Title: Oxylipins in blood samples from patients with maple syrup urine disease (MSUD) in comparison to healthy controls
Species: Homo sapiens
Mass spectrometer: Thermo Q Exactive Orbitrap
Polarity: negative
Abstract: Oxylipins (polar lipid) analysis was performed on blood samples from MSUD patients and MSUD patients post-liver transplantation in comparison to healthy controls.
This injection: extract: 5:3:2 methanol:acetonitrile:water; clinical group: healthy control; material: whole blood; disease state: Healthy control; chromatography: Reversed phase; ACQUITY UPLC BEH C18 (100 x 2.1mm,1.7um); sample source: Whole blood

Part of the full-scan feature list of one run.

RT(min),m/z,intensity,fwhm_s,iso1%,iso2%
4.01,463.307,8.9e4,2,-,-
4.02,542.289,5.1e5,4,29,-
4.02,413.255,2.1e5,4,24,-
4.02,314.078,1.9e5,2,-,-
4.02,297.047,1.5e5,2,-,-
4.02,315.075,1.3e5,2,-,-
4.02,395.280,6.1e4,7,-,-
4.03,277.181,1.4e5,3,-,-
4.03,201.149,1.4e5,3,-,-
4.03,520.305,1.3e5,5,33,-
4.03,466.258,1.0e5,2,-,-
4.03,337.229,8.0e4,8,-,-
4.03,612.292,1.1e5,3,-,-
4.04,568.362,5.7e5,3,30,-
4.04,518.290,1.9e5,4,23,-
4.04,253.217,1.0e5,3,-,-
4.04,564.295,9.2e4,6,-,-
4.04,527.260,8.3e4,2,-,-
4.04,636.350,7.0e4,3,-,-
4.05,279.197,5.7e5,4,20,-
4.05,459.273,4.8e5,2,31,-
4.05,499.328,2.1e5,2,30,-
4.05,468.273,1.3e5,2,-,-
4.05,405.228,1.2e5,5,27,-
4.05,442.318,8.9e4,3,-,-
4.05,209.118,6.0e4,5,-,-
4.05,339.218,6.8e4,2,-,-
4.06,481.365,8.7e4,2,-,-
4.07,361.239,1.7e5,13,28,-
4.07,447.276,1.4e5,2,28,-
4.07,566.347,1.3e5,3,26,-
4.07,251.165,8.7e4,3,-,-
4.07,341.270,7.8e4,6,-,-
4.07,432.312,1.1e5,3,26,-
4.08,449.151,2.3e5,2,22,31
4.09,215.165,3.4e5,3,13,-
4.09,479.320,1.9e5,18,-,-
4.09,239.165,1.1e5,3,-,-
4.09,418.198,1.1e5,2,-,-
4.09,128.009,1.0e5,158,-,-
4.09,548.298,9.6e4,3,-,-
4.09,305.212,7.9e4,4,-,-
4.09,291.197,6.6e4,2,-,-
4.09,604.327,1.7e5,2,33,-
4.09,397.223,1.5e5,2,-,-
4.09,385.307,1.2e5,2,-,-
4.09,371.244,1.2e5,2,-,-
4.09,522.320,7.9e4,3,-,-
4.09,554.310,7.9e4,2,-,-
4.09,315.197,6.2e4,2,-,-
4.10,569.171,2.2e5,2,33,-
4.10,297.207,1.1e5,9,-,-
4.10,452.279,8.4e4,3,-,-
4.10,343.249,7.9e4,19,-,-
4.11,285.207,5.4e5,3,19,-
4.11,612.292,7.7e4,3,-,-
4.11,303.233,7.5e4,2,-,-
4.11,664.384,7.0e4,3,-,-
4.11,514.258,3.2e5,3,24,-
4.11,556.326,1.4e5,2,28,-
4.11,281.139,1.3e5,3,-,-
4.11,492.333,6.3e4,2,-,-
4.12,459.273,3.1e5,2,31,-
4.12,293.212,1.9e5,5,-,-
4.12,330.247,1.5e5,2,-,-
4.12,363.216,1.0e5,2,-,-
4.12,427.262,6.1e4,2,-,-
4.12,546.282,3.8e5,3,28,-
4.12,451.247,1.7e5,3,25,-
4.12,144.102,1.4e5,3,-,-
4.12,584.260,1.4e5,3,33,-
4.12,325.239,1.3e5,3,-,-
4.12,424.344,1.1e5,2,-,-
4.12,576.376,1.1e5,2,36,-
4.12,458.305,9.4e4,2,-,-
4.12,422.328,8.1e4,2,-,-
4.12,604.306,7.5e4,2,-,-
4.12,598.291,7.3e4,3,-,-
4.12,466.258,7.0e4,2,-,-
4.12,241.217,6.8e4,4,-,-
4.12,614.269,6.4e4,2,-,-
4.13,536.321,4.4e5,2,28,-
4.13,608.302,2.6e5,2,35,-
4.13,257.176,1.6e5,4,18,-
4.13,267.197,1.5e5,7,-,-
4.13,477.323,1.1e5,3,37,-
4.13,188.092,9.5e4,3,-,-
4.14,429.301,3.0e5,3,31,-
4.15,475.307,3.0e5,3,27,-
4.15,281.212,1.1e5,4,-,-
4.15,394.237,9.4e4,3,-,-
4.15,468.274,9.3e4,3,-,-
4.15,479.338,8.5e4,6,35,-
4.16,283.137,1.8e5,6,19,-
4.16,316.258,8.8e4,3,-,-
4.16,380.221,8.5e4,2,-,-
4.16,502.294,7.0e4,2,-,-
4.16,506.990,5.0e5,2,12,-
4.16,442.994,2.6e5,3,10,-
4.16,392.977,2.0e5,3,-,-
4.16,602.972,6.5e4,2,-,-
4.18,431.317,2.4e5,3,27,-
4.18,251.165,1.3e5,4,-,-
4.18,313.181,9.5e4,3,-,-
4.18,327.254,6.1e4,3,-,-
4.19,530.291,7.5e4,5,34,-
4.19,496.306,6.2e4,2,-,-
4.20,444.214,3.1e5,3,21,-
4.20,504.310,1.8e5,2,29,-
4.20,248.960,1.3e5,96,-,-
4.20,200.858,8.2e4,29,-,-
4.20,356.263,7.4e4,2,-,-
4.22,363.254,3.6e5,10,25,-
4.22,482.289,1.7e5,2,24,-
4.22,648.389,1.3e5,4,32,-
4.22,522.320,8.5e4,5,-,-
4.22,540.294,1.6e5,3,26,-
4.22,243.196,7.7e4,3,-,-
4.22,554.310,7.7e4,3,-,-
4.22,383.242,7.3e4,3,-,-
4.22,249.579,6.1e4,49,-,-
4.24,319.228,4.7e5,2,20,-
4.24,183.138,2.5e5,3,-,-
4.24,494.349,7.2e4,2,-,-
4.24,586.316,1.1e5,3,31,-
4.25,597.022,1.6e5,2,-,-
4.26,437.268,7.0e4,3,-,-
4.26,542.289,1.9e5,4,32,-
4.26,239.126,1.2e5,2,-,-
4.26,336.227,1.0e5,3,-,-
4.26,215.165,1.0e5,3,-,-
4.26,279.181,9.7e4,2,-,-
4.26,341.212,7.6e4,2,-,-
4.26,520.305,7.5e4,5,-,-
4.26,339.216,7.2e4,10,-,-
4.26,612.292,6.6e4,2,45,-
4.26,492.355,5.9e4,3,-,-
4.27,333.205,2.4e5,3,20,-
4.27,479.284,1.6e5,3,26,-
4.28,251.165,1.3e5,3,19,-
4.28,512.300,5.9e5,3,25,6
4.28,299.223,1.5e5,3,-,-
4.28,207.175,1.4e5,3,-,-
4.29,307.159,5.4e5,2,14,32
4.29,144.102,4.1e5,3,8,-
4.29,400.343,3.2e5,3,26,-
4.29,188.092,3.0e5,3,-,-
4.29,552.376,2.7e5,2,26,-
4.29,301.239,2.7e5,3,20,-
4.29,195.138,2.6e5,3,13,-
4.29,580.308,1.8e5,2,24,-
4.29,434.304,1.6e5,2,26,26
4.29,323.221,1.6e5,3,19,-
4.29,466.258,1.6e5,5,20,-
4.29,398.328,1.5e5,2,30,-
4.29,694.563,1.3e5,2,36,-
4.29,574.292,1.3e5,2,-,-
4.29,502.293,1.1e5,2,-,-
4.29,558.313,1.0e5,2,39,-
4.29,431.140,7.8e4,3,-,-
4.29,407.244,5.9e4,5,-,-
4.30,415.318,2.2e5,3,29,-
4.30,229.181,1.2e5,6,-,-
4.31,586.315,4.8e5,3,31,6
4.31,364.227,3.3e5,3,-,-
4.31,351.164,2.2e5,3,24,-
4.31,540.295,2.0e5,3,31,-
4.31,249.078,1.8e5,51,-,-
4.31,307.228,1.3e5,6,24,-
4.31,277.181,1.2e5,3,-,-
4.33,248.582,5.7e5,52,-,-
4.33,283.228,2.3e5,3,15,-
4.33,453.322,1.7e5,3,32,-
4.33,497.168,1.5e5,35,-,-
4.33,249.083,7.8e4,49,-,-
4.33,365.270,7.3e4,6,-,-
4.33,385.200,7.3e4,3,-,-
4.34,333.136,1.9e5,3,18,-
4.34,301.217,1.6e5,3,24,-
4.34,291.160,9.8e4,4,-,-
4.34,562.315,5.0e5,5,32,7
4.34,365.140,2.6e5,7,21,-
4.34,387.216,2.1e5,2,26,-
4.34,277.217,1.0e5,2,-,-
4.34,431.203,8.4e4,5,-,-
4.34,295.210,6.5e4,5,-,-
4.35,424.247,2.9e5,3,25,-
4.35,578.391,2.4e5,3,39,-
4.35,241.181,1.6e5,6,-,-
4.35,606.324,1.5e5,3,32,-
4.35,720.579,9.9e4,2,61,-
4.35,364.218,9.0e4,2,-,-
4.35,584.329,8.8e4,3,44,-
4.35,600.307,8.3e4,3,-,-
4.35,425.186,7.1e4,5,-,-
4.36,327.254,2.8e5,6,20,-
4.36,426.359,2.4e5,3,23,-
4.36,188.092,2.1e5,3,-,-
4.36,460.320,1.5e5,3,33,31
4.36,424.343,1.5e5,3,34,-
